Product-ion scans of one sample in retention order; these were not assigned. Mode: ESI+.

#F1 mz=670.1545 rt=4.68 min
HIGH [above 40% of base peak]:
622.0283
MID [10-40%]:
129.1030, 623.0253
LOW [below 10%]:
86.0986, 136.0787, 141.1035, 169.1333, 187.1076, 197.1265, 227.1037

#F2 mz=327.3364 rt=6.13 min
HIGH [above 40% of base peak]:
310.3100
MID [10-40%]:
307.2752, 311.3141
LOW [below 10%]:
72.0843, 123.0933, 149.0105, 165.0082, 308.2782, 309.2815, 309.3210, 312.3197

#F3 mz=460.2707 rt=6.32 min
HIGH [above 40% of base peak]:
119.0853, 135.0800
MID [10-40%]:
107.0876, 120.0895, 129.0542
LOW [below 10%]:
111.0452, 131.0024, 133.0659, 136.0870, 147.0641, 184.0733, 281.1351, 415.2009

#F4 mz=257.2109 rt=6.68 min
HIGH [above 40% of base peak]:
136.9306, 154.9418, 172.9528, 190.9631
MID [10-40%]:
118.9210, 192.9559, 210.9697, 228.9792
LOW [below 10%]:
131.0025, 246.9881

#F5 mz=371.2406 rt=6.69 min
HIGH [above 40% of base peak]:
371.2397
MID [10-40%]:
85.0294
LOW [below 10%]:
115.0852, 116.0701, 184.0698, 240.1005, 337.2097, 338.2122

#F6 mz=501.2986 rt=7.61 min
HIGH [above 40% of base peak]:
341.3056, 461.2643
MID [10-40%]:
184.0721, 195.0019, 361.2748, 462.2635, 477.2317
LOW [below 10%]:
145.9992, 228.9812, 308.9474, 342.3051, 363.2958, 364.9734, 381.3010, 443.2544, 459.2209, 478.2409, 498.3723

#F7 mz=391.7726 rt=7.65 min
HIGH [above 40% of base peak]:
337.2052
MID [10-40%]:
86.0970, 180.9584, 184.0737, 319.1955, 338.2091
LOW [below 10%]:
104.1087, 124.9985, 198.9670, 216.9771, 305.2944, 355.2119, 375.3365

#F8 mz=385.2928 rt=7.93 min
HIGH [above 40% of base peak]:
385.2939
MID [10-40%]:
184.0731
LOW [below 10%]:
105.0691, 158.0566, 366.3200

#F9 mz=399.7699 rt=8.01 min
HIGH [above 40% of base peak]:
321.2107, 339.2195, 357.2307
MID [10-40%]:
86.0981, 124.9985, 163.0152, 184.0735, 198.9659, 313.2026, 331.2164, 340.2275, 352.3615
LOW [below 10%]:
295.1963, 314.2119, 322.2159, 337.2115, 343.2141, 358.2356

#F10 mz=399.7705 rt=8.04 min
HIGH [above 40% of base peak]:
339.2216, 352.3576
MID [10-40%]:
125.0000, 163.0163, 184.0727, 284.2959, 313.2061, 321.2094, 331.2163, 337.2053, 340.2256, 353.3604, 357.2296
LOW [below 10%]:
86.0968, 137.0459, 314.2138, 334.3488, 354.3593

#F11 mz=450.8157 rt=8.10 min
HIGH [above 40% of base peak]:
85.0295
MID [10-40%]:
144.1013, 395.3163
LOW [below 10%]:
86.0328, 121.1017, 135.1167, 149.1315, 184.0730, 241.1434, 255.1612, 269.1754, 275.2732, 283.1904, 293.2831, 297.2078, 311.2235, 325.2372, 339.2532

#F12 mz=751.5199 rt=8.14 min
HIGH [above 40% of base peak]:
751.5187
LOW [below 10%]:
133.0858, 184.0729, 361.2735, 478.3271, 748.5710

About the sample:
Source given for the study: food metagenome
Acquired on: maXis
Preparation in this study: Food samples extracted and analysed by untargeted LC-MS/MS on a Bruker maXis qTOF; injection volume and dilution vary between runs.
Run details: material: Veal_NS_raw
Data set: Qemistree Food data set with inputs
